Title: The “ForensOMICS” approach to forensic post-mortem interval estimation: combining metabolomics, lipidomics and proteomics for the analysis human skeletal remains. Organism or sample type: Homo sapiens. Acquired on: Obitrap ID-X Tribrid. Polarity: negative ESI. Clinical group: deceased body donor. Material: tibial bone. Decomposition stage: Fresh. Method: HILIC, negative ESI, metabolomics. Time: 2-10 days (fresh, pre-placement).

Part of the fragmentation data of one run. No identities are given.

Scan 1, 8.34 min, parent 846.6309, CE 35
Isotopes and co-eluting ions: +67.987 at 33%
mass/charge	Rel. Int.
796.6389	999
628.5526	42
619.1547	41
399.8804	37
373.8046	35
184.7825	33
177.8111	30
168.0421	123
167.8438	30
156.1778	31
155.9614	34
143.1762	33
131.1044	23
101.0210	20

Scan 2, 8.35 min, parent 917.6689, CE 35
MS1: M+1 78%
mass/charge	Rel. Int.
889.0676	999
152.0533	656
132.0337	579
120.9950	591
111.8464	545
106.9357	478

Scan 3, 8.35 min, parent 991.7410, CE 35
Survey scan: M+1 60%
mass/charge	Rel. Int.
795.6356	970
544.3312	86
399.4175	89
343.3402	88
295.2260	201
293.2104	203
291.1953	93
281.2472	494
265.3259	82
222.2056	79
180.9718	299
168.0428	106
162.2025	74
112.9849	999
111.1372	51
101.8580	44

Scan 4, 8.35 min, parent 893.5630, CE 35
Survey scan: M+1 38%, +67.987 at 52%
mass/charge	Rel. Int.
893.5655	999
793.1291	137
766.3735	169
722.5765	139
595.3141	150
476.8050	159
352.7798	135
271.0488	252
243.0532	219
163.8404	137

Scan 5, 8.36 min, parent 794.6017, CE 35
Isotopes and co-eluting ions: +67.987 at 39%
mass/charge	Rel. Int.
744.6077	999
690.9280	120
349.0780	103
330.1670	96
259.1724	85
198.7687	88
175.0884	88
168.0422	124
160.8417	73
121.1584	59
119.9072	69

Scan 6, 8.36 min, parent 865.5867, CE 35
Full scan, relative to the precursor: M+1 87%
mass/charge	Rel. Int.
819.5819	999
681.4736	107
535.6574	87
525.1412	100
501.4704	94
497.1574	121
415.4030	83
256.8991	92
237.8501	77
223.2517	90
130.8490	68

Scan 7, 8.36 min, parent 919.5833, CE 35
mass/charge	Rel. Int.
919.5793	479
873.6992	323
741.6055	999
659.2384	72
609.3306	188
497.5466	77
271.0490	82
192.1184	56
139.9536	54
105.0607	37
94.9877	32

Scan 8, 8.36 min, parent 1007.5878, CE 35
mass/charge	Rel. Int.
795.6310	555
758.8210	491
752.7588	604
713.1288	572
619.6904	434
586.3940	594
496.1007	499
322.2162	470
281.2464	539
242.0793	454
137.1471	334
121.0199	286
119.0101	367
117.9124	390
112.9849	999
102.9907	282

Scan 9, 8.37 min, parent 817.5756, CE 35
mass/charge	Rel. Int.
817.5794	780
773.6127	862
771.6155	999
705.4479	888
647.5108	934
505.8031	904
494.5171	780
323.8269	846
299.7031	710
287.9099	739
246.8299	741
243.8229	794
223.1924	662
193.7701	675
147.1579	817
142.9695	520
124.1119	574
104.0597	421
94.0571	343
91.8974	353

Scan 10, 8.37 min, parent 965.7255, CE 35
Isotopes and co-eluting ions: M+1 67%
mass/charge	Rel. Int.
770.6229	940
642.5081	389
557.2995	384
542.6893	445
407.1884	354
301.0588	369
255.2315	813
249.2083	413
207.9275	393
203.0249	381
165.9856	320
152.1891	303
128.8372	265
112.9850	999

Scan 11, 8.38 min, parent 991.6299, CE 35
mass/charge	Rel. Int.
795.6359	783
385.8455	100
326.0257	109
295.2259	203
293.2106	212
281.2471	778
207.9737	101
204.9877	92
180.9720	219
168.0425	129
112.9849	999
102.1258	64
101.9847	69

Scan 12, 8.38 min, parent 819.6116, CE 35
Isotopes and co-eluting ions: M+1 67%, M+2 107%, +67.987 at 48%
mass/charge	Rel. Int.
769.6198	999
598.2421	47
578.7848	43
568.4692	41
415.5081	46
355.9789	41
320.3697	42
320.2930	41
294.1242	47
267.2706	47
232.2835	38
204.2322	34
168.0420	115
119.9644	28
119.9581	29
109.1487	27
